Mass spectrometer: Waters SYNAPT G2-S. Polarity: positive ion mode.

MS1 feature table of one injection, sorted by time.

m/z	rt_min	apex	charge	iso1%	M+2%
143.974	8.94	1.7e2	-	-	-
117.953	8.94	1.4e2	-	-	-
174.144	8.96	4.3e2	-	-	-
139.033	8.96	4.0e2	-	-	-
268.020	8.96	2.9e2	-	-	-
192.142	8.96	2.5e2	-	-	-
367.174	8.96	2.4e2	-	-	-
167.100	8.96	2.3e2	-	-	-
111.037	8.96	1.7e2	-	-	-
98.978	8.96	1.6e2	-	-	-
184.879	8.99	4.8e2	-	-	-
138.039	8.99	4.7e2	-	-	-
89.933	8.99	4.0e2	-	-	-
131.944	8.99	2.4e2	-	-	-
101.052	8.99	2.4e2	-	-	-
124.080	8.99	2.1e2	-	-	-
156.882	8.99	1.6e2	-	-	-
197.913	8.99	1.5e2	-	-	-
274.169	8.99	1.4e2	-	-	-
331.209	9.01	1.7e2	-	-	-
277.139	9.06	2.3e2	-	-	-
279.862	9.06	1.6e2	-	-	-
102.947	9.06	1.1e2	-	-	-
281.099	9.07	3.1e2	-	-	-
114.086	9.07	2.3e2	-	-	-
208.939	9.07	1.5e2	-	-	-
191.101	9.09	2.3e2	-	-	-
268.908	9.09	2.3e2	-	-	-
242.890	9.10	3.6e2	-	-	-
151.105	9.10	2.4e2	-	-	-
227.085	9.10	1.8e2	-	-	-
235.127	9.12	2.2e2	-	-	-
221.111	9.12	1.3e2	-	-	-
194.113	9.13	3.8e2	-	-	-
179.102	9.13	2.8e2	-	-	-
172.128	9.13	2.5e2	-	-	-
170.091	9.13	2.5e2	-	-	-
261.129	9.13	2.0e2	-	-	-
140.064	9.13	1.5e2	-	-	-
117.928	9.13	1.3e2	-	-	-
329.193	9.15	2.7e2	-	-	-
144.133	9.15	2.6e2	-	-	-
138.983	9.15	2.1e2	-	-	-
175.108	9.15	1.7e2	-	-	-
112.960	9.15	1.4e2	-	-	-
121.094	9.15	1.3e2	-	-	-
225.105	9.16	4.6e2	-	-	-
114.963	9.16	3.9e2	-	-	-
240.091	9.16	2.2e2	-	-	-
284.237	9.16	1.8e2	-	-	-
301.199	9.18	4.5e2	-	-	-
201.883	9.18	2.5e2	-	-	-
281.095	9.18	2.0e2	-	-	-
209.150	9.18	1.8e2	-	-	-
223.127	9.18	1.4e2	-	-	-
292.946	9.19	4.8e2	-	-	-
170.990	9.19	3.3e2	-	-	-
219.051	9.19	3.2e2	-	-	-
197.125	9.19	2.5e2	-	-	-
312.325	9.19	1.8e2	-	-	-
199.176	9.19	1.8e2	-	-	-
251.123	9.19	1.3e2	-	-	-
236.162	9.21	4.5e2	-	-	-
163.034	9.21	4.4e2	-	-	-
290.948	9.21	4.4e2	-	-	-
158.955	9.21	3.7e2	-	-	-
447.301	9.21	3.3e2	-	-	-
425.313	9.21	2.4e2	-	-	-
297.168	9.21	1.7e2	-	-	-
233.070	9.21	1.5e2	-	-	-
263.159	9.21	1.3e2	-	-	-
118.058	9.26	4.0e2	-	-	-
315.084	9.26	3.0e2	-	-	-
109.962	9.26	2.7e2	-	-	-
221.070	9.26	2.6e2	-	-	-
262.854	9.26	2.3e2	-	-	-
317.050	9.27	2.9e2	-	-	-
95.079	9.27	2.5e2	-	-	-
181.928	9.27	2.3e2	-	-	-
118.080	9.27	1.6e2	-	-	-
227.087	9.27	1.4e2	-	-	-
415.239	9.29	3.8e2	-	-	-
177.122	9.29	2.9e2	-	-	-
181.103	9.29	2.9e2	-	-	-
105.063	9.29	2.7e2	-	-	-
175.070	9.29	2.5e2	-	-	-
161.006	9.29	1.9e2	-	-	-
239.159	9.29	1.3e2	-	-	-
147.110	9.30	1.8e2	-	-	-
284.238	9.30	1.8e2	-	-	-
145.095	9.30	1.3e2	-	-	-
279.861	9.30	9.6e1	-	-	-
229.141	9.32	3.3e2	-	-	-
121.094	9.32	2.0e2	-	-	-
97.954	9.33	3.0e2	-	-	-
291.157	9.33	2.9e2	-	-	-
235.127	9.33	2.5e2	-	-	-
197.912	9.33	2.4e2	-	-	-
429.247	9.33	2.1e2	-	-	-
284.293	9.33	2.0e2	-	-	-
